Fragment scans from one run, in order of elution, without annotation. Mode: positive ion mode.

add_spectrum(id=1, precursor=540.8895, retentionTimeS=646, peak_list=[(200.9515,100),(135.0012,40),(226.9517,36),(129.9865,32),(158.9636,28),(270.9774,22),(538.7888,21),(264.1623,19),(186.1273,19),(418.2130,18),(137.0608,17),(281.0934,17),(199.0006,16),(483.3569,16)])

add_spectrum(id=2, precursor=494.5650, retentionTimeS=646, peak_list=[(494.5648,100),(220.9344,16),(158.9613,14),(492.2844,13),(90.9790,12),(226.9558,10),(221.9461,9),(273.8928,9),(375.2427,8),(377.0878,8),(429.2906,8),(357.1953,8),(359.1614,7),(429.0144,7)])

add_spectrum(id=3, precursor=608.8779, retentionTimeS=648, peak_list=[(200.9525,100),(336.9273,29),(270.9793,17),(226.9542,15),(158.9639,12),(202.9564,9),(135.0089,8),(362.9472,8),(376.8602,8),(378.9184,8),(129.9785,7),(310.9309,7),(268.9429,7),(293.1728,7)])

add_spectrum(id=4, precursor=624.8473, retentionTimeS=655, peak_list=[(226.9535,100),(200.9512,43),(158.9624,32),(216.9264,30),(227.9699,21),(352.9280,19),(238.9959,19),(430.9296,19),(265.9687,19),(398.8938,19),(502.8698,19),(339.0577,17),(352.8957,16),(431.1280,16)])

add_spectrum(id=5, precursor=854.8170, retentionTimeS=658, peak_list=[(226.9530,100),(430.9087,41),(158.9626,32),(362.9260,31),(446.8978,29),(336.9239,28),(514.8937,26),(404.9221,25),(378.9183,23),(294.9336,22),(379.9090,22),(161.0651,19),(582.8744,18),(106.9494,17)])

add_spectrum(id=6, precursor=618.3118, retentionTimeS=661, peak_list=[(521.2261,100),(523.2256,65),(522.2277,35),(333.0695,30),(577.2876,20),(335.0684,18),(315.0591,18),(200.9525,16),(524.2156,15),(226.9540,12),(404.7823,9),(521.5143,7),(336.9188,7),(158.9556,7)])

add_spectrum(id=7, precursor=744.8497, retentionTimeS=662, peak_list=[(336.9272,100),(200.9507,58),(270.9778,40),(226.9538,38),(404.9178,38),(158.9655,31),(540.8982,29),(294.9354,28),(472.9069,26),(265.9612,25),(708.4451,24),(406.9539,23),(473.9138,23),(330.0811,22)])

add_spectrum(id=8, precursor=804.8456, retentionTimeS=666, peak_list=[(226.9510,100),(362.9252,26),(488.8863,22),(667.8373,21),(753.8691,21),(568.9358,20),(603.8527,19),(715.8163,19),(339.2923,18),(158.9581,18),(669.1495,18),(670.8597,18),(498.8988,17),(464.9362,17)])

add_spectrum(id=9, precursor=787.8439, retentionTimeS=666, peak_list=[(226.9544,100),(158.9646,35),(378.9271,32),(362.9254,29),(446.8998,24),(404.9185,24),(200.9558,22),(465.2324,21),(294.9357,20),(311.0084,20),(785.5384,19),(135.0020,18),(610.4484,18),(286.9532,17)])

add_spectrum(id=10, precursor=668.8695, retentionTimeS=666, peak_list=[(226.9529,100),(158.9627,22),(566.8832,21),(498.9036,20),(276.9317,18),(398.1708,18),(294.9509,18),(362.9313,17),(505.9210,17),(203.0500,16),(288.9389,16),(465.1980,16),(465.2410,16),(136.0075,15)])

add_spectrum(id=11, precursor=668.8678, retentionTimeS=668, peak_list=[(226.9527,100),(394.8790,28),(465.2256,25),(158.9648,23),(498.9022,19),(430.9132,18),(362.9243,18),(397.0711,16),(665.1238,16),(404.9082,15),(530.8564,15),(566.9261,15),(230.1474,14),(185.1186,14)])

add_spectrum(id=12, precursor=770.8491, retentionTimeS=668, peak_list=[(226.9508,100),(430.9117,45),(362.9255,45),(294.9406,16),(158.9663,15),(498.9054,13),(431.9232,12),(363.9348,8),(566.9013,8),(228.9594,7),(227.9541,6),(463.9963,6),(634.8748,6),(250.9405,6)])

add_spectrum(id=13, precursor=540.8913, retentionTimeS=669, peak_list=[(200.9521,100),(135.0023,43),(226.9498,35),(336.9680,23),(420.8586,19),(310.9388,18),(200.8551,17),(201.9538,17),(404.9019,17),(158.9628,16),(539.2601,16),(221.1167,16),(243.9344,16),(360.8984,16)])

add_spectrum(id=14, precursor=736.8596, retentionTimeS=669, peak_list=[(226.9507,100),(362.9316,40),(498.8938,29),(464.8967,24),(430.9133,23),(466.8773,22),(234.9089,21),(378.8986,21),(463.8783,21),(530.8796,21),(379.9142,20),(270.9823,20),(404.9202,19),(531.8679,18)])

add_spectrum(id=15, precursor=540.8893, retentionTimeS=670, peak_list=[(200.9527,100),(135.0008,26),(226.9506,25),(270.9792,16),(132.9931,15),(133.9818,13),(158.9618,11),(211.0913,11),(129.9862,11),(361.3336,11),(474.3207,11),(150.0387,10),(494.3047,9),(188.8087,9)])

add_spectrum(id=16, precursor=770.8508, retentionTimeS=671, peak_list=[(226.9524,100),(430.9174,66),(362.9271,63),(294.9399,27),(498.9016,11),(227.9531,9),(702.8755,9),(420.9125,8),(431.9144,8),(239.9631,7),(129.9890,7),(556.5530,7),(158.9670,7),(364.9395,7)])

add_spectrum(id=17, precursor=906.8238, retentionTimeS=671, peak_list=[(430.9137,100),(362.9256,83),(226.9505,72),(566.8939,61),(498.9087,57),(634.8882,27),(294.9419,23),(158.9631,20),(838.8698,15),(545.8717,14),(431.9280,14),(432.9371,13),(265.9514,12),(429.8360,12)])

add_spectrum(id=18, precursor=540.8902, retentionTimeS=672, peak_list=[(200.9534,100),(158.9683,46),(226.9550,44),(183.0641,20),(164.0775,17),(539.3607,17),(539.3898,15),(481.8233,14),(393.8701,13),(197.9748,13),(357.2374,13),(209.0752,13),(270.9768,13),(135.0034,12)])

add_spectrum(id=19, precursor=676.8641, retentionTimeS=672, peak_list=[(226.9527,100),(200.9534,69),(270.9819,68),(336.9293,66),(268.9369,29),(265.9664,26),(158.9624,24),(227.9530,22),(406.9478,22),(642.9400,19),(201.9570,19),(132.9887,17),(372.2636,16),(145.0255,15)])

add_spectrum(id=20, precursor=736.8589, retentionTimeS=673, peak_list=[(226.9541,100),(462.8691,30),(472.9050,25),(498.8965,24),(363.9225,22),(203.0984,21),(362.9241,21),(638.8723,21),(533.9088,20),(430.9097,19),(669.8708,19),(260.9605,18),(447.9171,18),(506.3512,18)])

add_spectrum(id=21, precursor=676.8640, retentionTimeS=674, peak_list=[(404.9194,100),(336.9272,95),(472.8983,43),(226.9532,41),(270.9842,39),(158.9667,34),(200.9523,34),(430.9058,30),(338.9532,30),(362.9293,27),(406.9486,24),(441.9345,19),(197.9773,18),(586.7458,18)])

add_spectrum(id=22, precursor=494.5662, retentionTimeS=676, peak_list=[(494.5642,100),(158.9678,20),(446.9152,15),(378.1559,15),(427.3349,13),(222.8963,12),(135.0021,12),(492.3117,12),(288.9333,11),(226.9514,11),(252.8773,11),(246.9093,10),(367.8435,9),(358.1519,9)])

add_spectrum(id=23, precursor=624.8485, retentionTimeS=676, peak_list=[(226.9521,100),(216.9238,87),(158.9645,60),(200.9539,47),(336.9225,34),(340.3564,29),(310.9289,28),(376.8527,23),(359.1658,21),(366.8910,21),(545.4578,21),(165.0476,20),(270.9730,20),(311.2967,20)])

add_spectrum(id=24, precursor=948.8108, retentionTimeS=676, peak_list=[(226.9514,100),(540.8931,57),(472.9078,51),(430.9258,27),(608.8730,26),(610.9406,25),(474.9362,25),(158.9607,23),(336.9283,20),(564.9036,20),(699.6844,20),(227.9554,20),(652.8992,20),(362.9248,19)])

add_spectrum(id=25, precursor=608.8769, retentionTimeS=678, peak_list=[(200.9527,100),(226.9501,27),(270.9811,15),(336.9298,13),(404.9170,11),(201.9606,10),(577.9944,9),(265.9599,9),(290.8935,9),(135.0024,9),(354.9342,9),(540.4619,8),(216.9312,8),(197.9266,8)])

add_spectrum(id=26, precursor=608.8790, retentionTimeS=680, peak_list=[(336.9273,100),(200.9519,93),(265.9618,58),(404.9150,44),(226.9526,40),(158.9623,38),(270.9837,36),(268.9613,24),(362.9315,19),(472.9025,18),(221.0929,17),(218.9232,16),(216.9224,15),(266.9675,14)])

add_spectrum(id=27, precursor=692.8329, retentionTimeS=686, peak_list=[(226.9514,100),(218.9198,35),(336.9227,33),(270.9750,32),(472.9203,31),(200.9498,30),(311.2918,27),(369.1273,24),(362.9259,24),(273.1068,23),(421.9258,22),(474.9632,21),(230.9396,21),(430.9192,21)])

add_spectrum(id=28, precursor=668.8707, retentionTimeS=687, peak_list=[(226.9500,100),(227.9551,26),(525.9418,23),(570.8747,20),(242.9257,19),(395.9225,19),(396.9155,19),(498.9172,18),(499.9255,18),(566.8964,17),(158.9634,17),(430.9199,17),(465.2050,16),(326.8926,15)])

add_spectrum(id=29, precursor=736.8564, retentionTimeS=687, peak_list=[(226.9519,100),(158.9664,51),(362.9206,40),(430.9103,34),(200.9542,29),(472.9007,28),(498.9016,25),(294.9423,22),(353.9161,22),(396.9132,21),(531.9149,21),(566.8977,19),(459.9421,19),(670.2985,18)])

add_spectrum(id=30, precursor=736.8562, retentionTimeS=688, peak_list=[(226.9533,100),(430.9171,37),(158.9624,25),(362.9236,22),(498.9050,21),(294.9388,18),(345.2014,18),(432.9065,17),(465.2278,17),(346.2301,16),(568.8928,16),(259.9185,16),(268.9355,16),(665.5246,15)])

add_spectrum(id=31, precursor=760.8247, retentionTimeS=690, peak_list=[(226.9518,100),(352.8990,55),(422.8798,46),(362.9270,36),(336.9252,32),(430.9086,31),(353.9098,29),(200.9529,29),(294.9509,29),(612.8406,24),(420.8827,23),(404.9134,22),(423.0381,22),(340.1764,20)])

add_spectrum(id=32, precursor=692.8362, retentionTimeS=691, peak_list=[(226.9521,100),(216.9243,48),(420.8843,28),(404.9189,27),(158.9624,25),(677.8741,23),(336.9218,22),(489.9041,21),(525.9012,20),(200.9505,20),(381.3015,20),(218.9171,19),(434.8891,19),(147.0844,18)])

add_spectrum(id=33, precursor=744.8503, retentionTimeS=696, peak_list=[(472.9051,100),(608.8721,68),(336.9249,67),(404.9134,47),(474.9529,46),(540.8867,42),(158.9648,38),(430.9208,34),(265.9629,25),(226.9512,24),(276.9379,23),(302.1061,20),(406.9549,20),(447.8895,20)])

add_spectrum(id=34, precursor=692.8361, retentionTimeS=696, peak_list=[(226.9525,100),(216.9223,49),(336.9285,38),(270.9747,18),(420.8817,17),(236.1049,17),(556.8803,16),(288.9178,15),(487.0391,15),(279.9733,14),(423.1699,14),(294.9370,14),(353.9100,13),(357.0673,13)])

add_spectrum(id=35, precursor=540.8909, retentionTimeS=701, peak_list=[(200.9535,100),(226.9494,22),(135.0050,14),(158.9641,13),(540.8841,12),(202.9990,11),(538.4040,11),(270.9776,10),(130.9924,10),(382.9153,9),(507.8477,9),(202.9566,9),(255.0624,9),(201.9610,9)])

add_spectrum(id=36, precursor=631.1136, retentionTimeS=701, peak_list=[(226.9519,100),(158.9653,52),(631.1182,25),(362.9279,22),(294.9408,16),(430.9238,14),(200.9552,13),(239.1129,12),(313.2773,11),(335.1880,11),(493.0447,10),(336.9355,10),(289.9276,9),(293.0025,9)])

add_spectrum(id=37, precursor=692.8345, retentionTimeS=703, peak_list=[(226.9525,100),(216.9224,49),(200.9534,32),(336.9296,29),(270.9788,28),(158.9593,26),(404.9548,25),(362.9296,24),(288.9222,23),(337.9411,20),(218.9326,18),(481.1812,18),(689.5142,18),(135.0012,17)])

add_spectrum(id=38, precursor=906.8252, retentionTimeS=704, peak_list=[(430.9154,100),(498.9045,79),(226.9521,76),(362.9258,67),(566.8896,33),(568.8929,21),(158.9623,19),(702.8549,19),(363.9279,15),(556.8579,14),(270.9729,12),(500.8844,12),(582.8867,11),(669.1703,11)])

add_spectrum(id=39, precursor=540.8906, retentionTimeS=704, peak_list=[(200.9523,100),(226.9497,23),(135.0020,17),(158.9632,16),(106.9639,15),(197.0741,11),(466.8781,11),(132.9955,10),(539.2841,10),(538.6326,10),(268.9260,9),(175.0380,9),(313.2000,9),(362.9208,8)])

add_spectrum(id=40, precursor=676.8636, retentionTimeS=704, peak_list=[(336.9259,100),(404.9121,62),(362.9207,31),(472.9049,26),(265.9645,21),(158.9671,21),(226.9503,20),(200.9523,19),(406.9651,15),(401.9385,15),(430.9167,14),(673.9409,14),(402.9627,14),(138.0670,13)])

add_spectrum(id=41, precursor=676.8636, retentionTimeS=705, peak_list=[(404.9131,100),(336.9288,91),(226.9496,76),(472.9041,59),(270.9778,53),(200.9507,43),(158.9645,28),(430.9137,26),(242.9346,20),(90.9790,19),(265.9711,19),(405.9446,18),(174.9403,18),(338.9657,18)])

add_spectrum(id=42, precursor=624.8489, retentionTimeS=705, peak_list=[(226.9512,100),(216.9241,47),(200.9528,43),(158.9639,35),(270.9790,31),(434.9044,23),(408.9004,21),(622.0119,21),(208.9453,20),(243.9354,20),(352.9014,19),(472.8954,19),(135.0065,18),(150.1263,18)])

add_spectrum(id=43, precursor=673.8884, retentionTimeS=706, peak_list=[(200.9517,100),(226.9523,50),(158.9655,31),(129.9897,27),(336.9255,21),(135.0042,15),(266.9709,14),(401.9469,14),(241.0893,14),(197.9744,13),(423.2135,13),(438.9020,13),(470.1167,12),(243.9375,12)])

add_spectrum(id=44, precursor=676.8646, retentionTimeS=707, peak_list=[(404.9134,100),(336.9283,98),(226.9505,84),(472.9027,77),(200.9496,66),(474.9385,45),(474.9080,28),(158.9598,27),(406.9449,27),(540.8903,24),(405.9159,19),(228.9624,19),(339.9778,19),(441.9218,18)])

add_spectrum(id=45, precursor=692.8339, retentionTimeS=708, peak_list=[(226.9528,100),(158.9677,28),(270.9776,26),(216.9326,24),(420.8846,23),(363.9294,22),(352.9039,20),(502.8989,20),(434.8961,20),(286.0366,18),(472.8927,18),(614.8368,17),(197.9744,17),(404.9099,17)])

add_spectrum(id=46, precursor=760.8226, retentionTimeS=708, peak_list=[(226.9509,100),(352.8961,35),(336.9261,35),(216.9229,23),(363.9257,22),(270.9738,22),(488.8784,22),(158.9645,21),(200.9527,19),(470.8895,17),(556.8539,16),(630.8745,15),(321.1636,15),(338.8961,15)])

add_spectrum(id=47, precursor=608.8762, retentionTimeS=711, peak_list=[(336.9274,100),(200.9520,77),(226.9496,57),(404.9138,49),(406.9532,46),(270.9758,45),(265.9608,38),(268.9592,33),(515.8840,21),(338.9313,21),(135.0027,19),(375.9484,18),(129.9908,17),(310.9878,17)])

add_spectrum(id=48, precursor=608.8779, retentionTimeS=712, peak_list=[(200.9524,100),(270.9786,26),(265.9635,20),(226.9511,12),(378.9083,11),(588.8109,10),(267.0100,10),(355.0808,9),(201.9576,9),(266.9840,8),(268.9518,8),(498.9170,8),(605.3790,8),(135.0019,8)])

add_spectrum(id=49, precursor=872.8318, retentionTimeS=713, peak_list=[(226.9518,100),(362.9315,42),(770.8378,29),(294.9323,27),(498.8941,25),(600.8434,24),(667.8470,22),(296.9981,19),(212.1131,18),(207.1340,18),(295.9359,18),(483.3483,18),(742.4858,18),(726.3276,17)])

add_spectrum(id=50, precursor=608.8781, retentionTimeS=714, peak_list=[(200.9540,100),(226.9527,34),(336.9285,30),(270.9789,15),(294.9413,12),(366.9081,12),(265.9630,12),(572.8648,9),(555.7510,9),(129.9867,9),(201.9572,8),(333.9546,8),(340.1550,8),(401.9333,8)])

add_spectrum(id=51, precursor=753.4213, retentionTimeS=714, peak_list=[(685.4377,100),(686.4384,71),(687.4395,33),(158.9676,32),(226.9526,27),(710.3747,23),(709.3776,17),(711.3724,15),(688.4412,14),(472.9273,13),(498.9273,13),(106.9558,12),(435.1756,12),(545.1332,11)])

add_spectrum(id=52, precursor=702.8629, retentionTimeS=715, peak_list=[(226.9513,100),(362.9265,39),(158.9632,16),(294.9389,10),(430.9113,8),(431.9222,6),(336.9233,5),(200.9554,5),(363.9216,5),(700.3166,5),(159.9635,4),(106.9640,4),(641.8959,4),(132.9818,4)])

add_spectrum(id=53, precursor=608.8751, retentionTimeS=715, peak_list=[(200.9532,100),(226.9532,43),(336.9251,31),(468.8456,11),(299.0636,11),(270.9846,11),(339.1900,10),(436.8873,10),(134.9998,10),(265.9559,10),(217.0432,10),(201.9551,9),(268.9417,9),(266.9650,9)])

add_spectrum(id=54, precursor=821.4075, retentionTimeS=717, peak_list=[(685.4327,100),(686.4354,49),(226.9509,40),(410.8687,18),(129.9861,15),(161.1077,15),(106.9494,14),(157.0947,14),(685.3391,12),(232.9245,12),(158.9682,12),(588.4828,12),(598.8403,12),(703.4739,11)])

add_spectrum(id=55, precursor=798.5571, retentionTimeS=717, peak_list=[(136.1125,100),(137.1160,19),(226.9551,16),(686.4302,12),(393.8972,7),(441.2362,7),(441.3073,7),(430.9107,7),(405.0504,7),(526.3977,7),(462.9941,7),(644.8834,7),(283.0724,7),(294.9610,7)])

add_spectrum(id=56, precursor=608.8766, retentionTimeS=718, peak_list=[(200.9532,100),(226.9521,21),(158.9644,20),(336.9323,20),(134.9998,17),(265.9630,15),(466.8697,14),(201.9570,12),(270.9784,11),(406.8995,11),(202.9963,10),(607.2961,10),(90.9754,9),(362.9264,9)])

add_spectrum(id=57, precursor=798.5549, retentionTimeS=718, peak_list=[(136.1124,100),(226.9496,42),(137.1181,29),(158.9658,28),(430.9130,26),(685.4266,25),(218.9326,21),(345.9195,20),(718.8124,20),(472.9137,19),(770.8601,19),(498.9044,18),(687.4568,18),(393.9134,17)])

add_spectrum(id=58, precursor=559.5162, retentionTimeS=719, peak_list=[(559.5219,100),(226.9500,27),(158.9643,20),(216.9246,16),(285.9865,12),(160.9643,11),(242.2437,10),(309.1276,10),(290.9078,10),(185.1243,9),(357.1524,9),(200.9497,9),(270.9794,9),(294.9476,9)])

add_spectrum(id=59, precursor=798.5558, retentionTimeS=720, peak_list=[(136.1109,100),(226.9521,69),(158.9623,39),(498.8909,27),(294.9347,23),(362.9329,21),(391.8961,21),(121.0852,20),(135.0020,20),(257.0401,20),(694.8075,19),(556.8778,18),(294.9602,18),(702.8727,18)])

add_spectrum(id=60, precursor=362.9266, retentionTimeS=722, peak_list=[(158.9637,100),(226.9527,40),(179.1420,20),(105.0745,13),(194.1596,12),(230.0596,11),(123.0796,11),(159.9723,11),(141.1521,10),(232.0585,10),(90.9741,9),(240.0554,9),(283.1595,9),(242.0546,8)])

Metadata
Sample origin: Acropora yongei
MS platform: maXis
Method: C18 UPLC, positive ESI, maXis Q-TOF
Material: coral tissue extract
Extract: 70% methanol
Dataset: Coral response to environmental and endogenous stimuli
